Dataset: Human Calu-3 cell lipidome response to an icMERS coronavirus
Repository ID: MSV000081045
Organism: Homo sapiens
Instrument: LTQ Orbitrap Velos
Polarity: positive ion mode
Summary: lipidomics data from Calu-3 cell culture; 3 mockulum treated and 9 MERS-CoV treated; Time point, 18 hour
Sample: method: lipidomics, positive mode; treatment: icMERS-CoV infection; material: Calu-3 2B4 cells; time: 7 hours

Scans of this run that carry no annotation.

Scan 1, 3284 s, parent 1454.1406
strong (>30%): 718.6676 719.6326 734.6591 735.6178
medium (5-30%): 720.6067 732.6633 733.7144 736.6255 748.6678 749.6382 917.7183 918.6951 1394.2063

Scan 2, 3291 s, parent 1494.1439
strong (>30%): 734.6394 760.6528
medium (5-30%): 748.6615 774.6631 917.6737 943.6818 1435.1262

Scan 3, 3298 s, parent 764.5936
strong (>30%): 184.0735 185.0771 186.0779
medium (5-30%): 187.0814

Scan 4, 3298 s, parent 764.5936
strong (>30%): 184.0372 185.0318 186.0299
medium (5-30%): 187.0019 705.5756

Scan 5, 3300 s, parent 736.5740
strong (>30%): 184.0137 185.0123
medium (5-30%): 185.9953
weak (<5%): 378.3346

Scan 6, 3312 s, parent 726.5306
strong (>30%): 362.3626 364.3306 365.2951 707.6093
medium (5-30%): 361.3414 363.3878 366.2916 708.6265
weak (<5%): 601.6218

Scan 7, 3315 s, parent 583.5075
strong (>30%): 279.2404
medium (5-30%): 201.1194 203.1224 267.2007 269.1783 277.2311 285.2037 425.4354 491.5356 509.6121 565.5450
weak (<5%): 135.0249 261.3029 287.3159

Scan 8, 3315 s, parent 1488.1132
strong (>30%): 718.6774 720.8478 728.7711 744.6620 770.6962 782.5917 910.7413 911.8403 1204.9426 1427.0204
medium (5-30%): 479.1990 599.6125 725.4764 732.8448 758.8094 760.8339 768.7707 769.5130 795.4725 884.8484 919.5791 1429.2349

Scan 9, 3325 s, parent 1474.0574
strong (>30%): 361.4350 364.3762 583.6302 610.5669 724.5805 725.7151 744.7026 750.7668 751.6832
medium (5-30%): 387.3509 390.3105 485.4295 584.7043 705.5337 706.7914 707.7900 732.6483 750.0332 769.7231 914.8206 974.0570 1458.3772

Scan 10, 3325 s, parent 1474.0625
strong (>30%): 364.3019 724.6838 750.7417 972.9171
medium (5-30%): 361.3446 387.3279 390.3571 480.5004 609.7241 640.6853 723.7169 732.6825 744.5375 750.1012 768.9178 769.7999 946.2997 947.0690 1111.1157
weak (<5%): 725.3143

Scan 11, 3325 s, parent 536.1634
strong (>30%): 149.0451 281.0516 299.0620 415.0376
medium (5-30%): 147.0659 167.0558 221.0848 223.0642 225.0432 326.9662 341.0183 344.9769 359.0293
weak (<5%): 239.0955

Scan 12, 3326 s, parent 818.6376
strong (>30%): 183.9906 677.6066 759.6282 760.6647
medium (5-30%): 552.4657 632.7844 633.6361 758.6439

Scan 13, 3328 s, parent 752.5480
strong (>30%): 364.2969 365.2729 366.2834 388.3312 389.3177 391.3048 734.6314
medium (5-30%): 267.2866 361.2929 362.2938 363.3615 387.3044 390.3123 392.3129 693.5609
weak (<5%): 611.5795

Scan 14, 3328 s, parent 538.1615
strong (>30%): 149.0451 281.0516 282.0522 283.0488 299.0620 300.0626 301.0594 417.0354
medium (5-30%): 147.0658 150.0438 151.0418 167.0554 221.0848 223.0663 328.9638 341.0178 343.0159 344.9772 346.9745 361.0264 415.0360 416.0380

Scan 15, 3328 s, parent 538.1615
strong (>30%): 505.2172 521.2463
medium (5-30%): 281.0780 282.1010 283.0810 299.0329 504.3058 520.3004
weak (<5%): 301.1053

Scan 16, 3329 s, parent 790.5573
strong (>30%): 184.0735
medium (5-30%): 146.9820 185.0772 186.0779 187.0807 607.5029 731.5023

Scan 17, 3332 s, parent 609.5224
strong (>30%): 279.2979 591.6033
medium (5-30%): 269.2601 285.3129 305.3108 311.3457 535.6199
weak (<5%): 149.0939 171.0909 185.1284 199.1419 203.1521 211.1501 261.2507 313.3511 517.6158

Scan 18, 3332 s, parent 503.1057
strong (>30%): 149.0450 281.0515 299.0620 344.9767
medium (5-30%): 147.0658 167.0557 221.0847 239.0954 326.9662 341.0182 359.0291 415.0373

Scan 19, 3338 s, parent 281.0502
strong (>30%): 281.0518
medium (5-30%): 265.0203
weak (<5%): 266.9995

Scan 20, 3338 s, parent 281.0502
strong (>30%): 263.1988
medium (5-30%): 179.1919 225.1700 245.2907
weak (<5%): 142.0610 156.0464 175.1487 223.1638

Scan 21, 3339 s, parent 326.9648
strong (>30%): 326.9658
weak (<5%): 98.9844 311.9406

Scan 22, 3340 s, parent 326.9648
strong (>30%): 250.9148 309.3130
medium (5-30%): 88.0905 127.0184 128.9716 145.0289 151.0131 169.0264 174.9702 183.0637 221.0620 223.1924 227.1953 249.2824 251.7142 266.7796 283.1133 290.3532 291.2159 298.3469 299.1378 310.3592

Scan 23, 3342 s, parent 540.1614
strong (>30%): 149.0450 151.0418 283.0485 284.0490 285.0463 301.0594 303.0567 419.0330
medium (5-30%): 147.0657 150.0439 223.0803 281.0513 282.0518 299.0621 300.0619 302.0593 328.9627 343.0167 346.9742 348.9720 417.0340 418.0355

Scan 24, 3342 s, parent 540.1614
strong (>30%): 507.1458 523.1439
medium (5-30%): 283.0524 284.0755 285.0566 521.7107
weak (<5%): 281.0514 506.2141

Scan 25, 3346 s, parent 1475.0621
strong (>30%): 586.6371 690.6075 691.5994 716.6533 717.6012 726.6271 727.6552 732.7903 744.6862 745.5991 751.0183 751.6904 760.6321 761.7142 786.8271 787.7722 1418.2332
medium (5-30%): 585.5780 733.6825 801.7194 927.6997 970.6445

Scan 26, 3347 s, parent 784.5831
strong (>30%): 724.6047 725.5477
medium (5-30%): 183.9905 600.5887 601.5837 723.7972

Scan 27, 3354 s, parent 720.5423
strong (>30%): 184.0735
medium (5-30%): 185.0772 578.5230 579.5266

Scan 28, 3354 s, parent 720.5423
strong (>30%): 579.6067
medium (5-30%): 184.0078 577.6057 578.6350
weak (<5%): 184.9788

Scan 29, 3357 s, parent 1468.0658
strong (>30%): 577.6423 578.7728 718.5354 719.5685 734.8016 735.8596 750.6906 751.7307
medium (5-30%): 390.3793 525.5546 609.7923 732.6805 733.9530 748.0831 748.7371 749.8058 762.7469 918.2354 967.8788 1104.0089
weak (<5%): 308.2058 941.1335

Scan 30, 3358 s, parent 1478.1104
strong (>30%): 692.6581 718.7849 719.6974 760.7461 761.6848
medium (5-30%): 693.6634 718.1039 732.6466 733.7028 734.8001 744.8286 745.8438 746.5269 752.5720 774.7920 775.6964 786.6934 787.6793 944.7704 970.9211 1419.1674 1420.0576

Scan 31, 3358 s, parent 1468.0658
strong (>30%): 577.5318 750.4854
medium (5-30%): 361.3072 364.3027 387.3311 390.2346 706.6251 707.7601 708.7042 718.5741 722.7742 732.7550 733.7375 734.7673 742.6107 748.7502 761.7352 966.8541 1409.0417
weak (<5%): 705.8024 746.6481 775.7531

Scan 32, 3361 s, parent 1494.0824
strong (>30%): 733.7118 734.6650 760.6738 761.6685
medium (5-30%): 390.3286 577.6055 718.6340 732.6696 748.6389 762.7899 774.7018 775.7113 776.6003 917.7186 943.7400 944.7943 1435.1741
weak (<5%): 706.7448 746.6670

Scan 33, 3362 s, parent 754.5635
strong (>30%): 613.6069 695.5550
medium (5-30%): 611.6458 612.6551

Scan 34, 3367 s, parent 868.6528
strong (>30%): 810.6794
medium (5-30%): 683.6263 809.6373
weak (<5%): 685.4835 808.5255

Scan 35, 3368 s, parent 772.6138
strong (>30%): 183.9795
medium (5-30%): 184.9757 673.5991 712.5550 729.5513
weak (<5%): 631.5839 674.5743

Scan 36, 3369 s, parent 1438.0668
strong (>30%): 577.6497 578.6567 579.6577 718.5988 719.6276 720.6456

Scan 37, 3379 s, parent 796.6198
strong (>30%): 184.0475 737.6407
medium (5-30%): 184.9922 613.6520 654.6816 655.6924

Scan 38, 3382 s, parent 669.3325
strong (>30%): 295.2531 339.9799 652.3278
medium (5-30%): 277.2715 651.5157

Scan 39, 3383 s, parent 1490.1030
strong (>30%): 603.5853 604.5692 605.5547 744.5519 745.5492 746.5411
medium (5-30%): 718.5831 719.6628 720.7263 732.7034 758.7306 770.7775 771.7361 772.7102
weak (<5%): 730.6913 786.6786

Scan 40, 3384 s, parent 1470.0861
strong (>30%): 603.6769 604.6323 726.5747 727.6583 744.6232 745.5527
medium (5-30%): 363.3578 364.3257 365.3402 967.0883 968.0405 1330.1045

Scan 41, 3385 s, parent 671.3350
strong (>30%): 295.3459 297.3320 654.2805
medium (5-30%): 266.2627 277.3281 340.0999 341.1695 342.1300 652.7845

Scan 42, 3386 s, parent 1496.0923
strong (>30%): 605.6667 748.6062 761.7021
medium (5-30%): 603.5858 604.5212 722.6581 733.6997 734.6371 735.7036 736.6641 744.6462 745.6051 746.6639 749.6387 750.6027 751.6200 760.6511 762.6348 775.6472 931.7133 1152.9346 1437.2131

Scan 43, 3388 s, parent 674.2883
strong (>30%): 364.2528 656.5930
medium (5-30%): 311.2329 362.2329 655.7027 657.4360
weak (<5%): 296.3277 298.3078

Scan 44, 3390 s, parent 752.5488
strong (>30%): 364.2806 365.2906 392.3265 393.3154 394.3268 611.6144 734.6279
medium (5-30%): 359.2868 360.2808 361.2856 366.2791 387.3061 388.3050 389.3687 390.2865 391.3228 733.6450

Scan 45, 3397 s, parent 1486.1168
strong (>30%): 627.7148 718.7671 768.7092
medium (5-30%): 341.3885 577.4924 732.6770 767.7438 782.6833 901.8043 951.8240

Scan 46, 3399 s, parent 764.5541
strong (>30%): 378.3181 387.3374 623.6384
medium (5-30%): 184.0294 185.0181 186.0210 746.6377
weak (<5%): 280.3138

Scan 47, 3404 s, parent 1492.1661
strong (>30%): 718.6860 774.6958
medium (5-30%): 732.7245 788.7313 957.7118 1433.1770
weak (<5%): 901.6936

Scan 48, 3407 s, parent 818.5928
strong (>30%): 184.0402 759.6639
medium (5-30%): 550.4278 633.6954 676.6812 677.6527 758.7156 774.6459 775.6232

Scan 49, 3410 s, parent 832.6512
strong (>30%): 184.0736
medium (5-30%): 125.0000 146.9821 369.1601 649.5162
weak (<5%): 351.1472

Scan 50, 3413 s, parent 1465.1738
strong (>30%): 720.7259 721.6788 744.6781 745.6821
medium (5-30%): 719.9277 734.7137 735.7065 746.6861 758.6833 759.6934 904.8315 927.7495 928.7267 1406.2141

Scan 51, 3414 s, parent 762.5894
strong (>30%): 183.9987
medium (5-30%): 184.9692 185.9749 718.5586 719.5266

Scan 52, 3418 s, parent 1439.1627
strong (>30%): 720.6932
medium (5-30%): 718.7366 719.8844 721.6171 734.7067 903.7301

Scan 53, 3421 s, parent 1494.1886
strong (>30%): 720.7316 774.7280
medium (5-30%): 719.8356 734.7646 748.7344 788.7726 957.7722 1435.1865
weak (<5%): 746.8087 747.7520 775.6809

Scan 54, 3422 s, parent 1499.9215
strong (>30%): 744.7590 756.7936 766.8672 780.6068 782.7627 1126.7926 1139.8296 1140.5295 1499.9364
medium (5-30%): 462.4449 722.4825 723.7899 732.7578 740.8617 742.6613 783.6102 1112.6261 1127.4575 1128.1095 1138.8867 1231.2858 1441.1671

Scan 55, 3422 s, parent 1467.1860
strong (>30%): 720.6545 721.6691 722.6613 745.6807 746.6597 747.6415
medium (5-30%): 723.6390 734.6638 735.6339 736.6616 744.6274 759.6582 760.6689 761.6716 904.6841 929.7443 930.7986 1408.1519
weak (<5%): 903.7217 928.7731

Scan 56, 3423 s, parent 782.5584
strong (>30%): 184.0736
medium (5-30%): 146.9822 341.3056 577.5198 599.5021 627.5356

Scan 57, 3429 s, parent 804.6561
strong (>30%): 184.0736 605.5516 649.5179
medium (5-30%): 102.0551 120.9664 146.9818 178.0243 185.0773 186.0781 341.3052 627.5359 747.4950
weak (<5%): 619.5671

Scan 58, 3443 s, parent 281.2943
strong (>30%): 245.2759 263.1496 264.1696
medium (5-30%): 69.1005 127.0084 150.1737 151.0048 168.9367 175.1719 184.0109 189.1825 207.0422 217.2037 221.2507 223.0066 240.2049 246.3026 265.2970

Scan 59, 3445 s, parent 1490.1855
strong (>30%): 744.6898 746.6997
medium (5-30%): 758.7101 760.7260 927.7415
weak (<5%): 929.7761 1431.2845

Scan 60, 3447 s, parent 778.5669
strong (>30%): 386.3373 389.3580 390.3198 392.3586 393.3517 394.3410 464.4164 760.7104
medium (5-30%): 184.0405 385.3318 387.3548 465.4833 490.4494 563.6262 734.5825 759.6417
weak (<5%): 637.6399

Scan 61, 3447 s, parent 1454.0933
strong (>30%): 364.2771 702.6407 752.6216
medium (5-30%): 389.3671 561.6143 611.6885 924.8575 974.8429
weak (<5%): 734.6884

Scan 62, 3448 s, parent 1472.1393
strong (>30%): 769.6477 770.7261 1456.3126
medium (5-30%): 378.2943 563.0452 563.6525 723.6428 724.6230 725.6262 726.7676 739.7907 747.8826 748.7894 768.7867 848.5269 850.9143 911.5118 935.6344 1018.9553 1410.9438 1429.0914

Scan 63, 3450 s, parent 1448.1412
strong (>30%): 746.6782 747.6967 748.6766
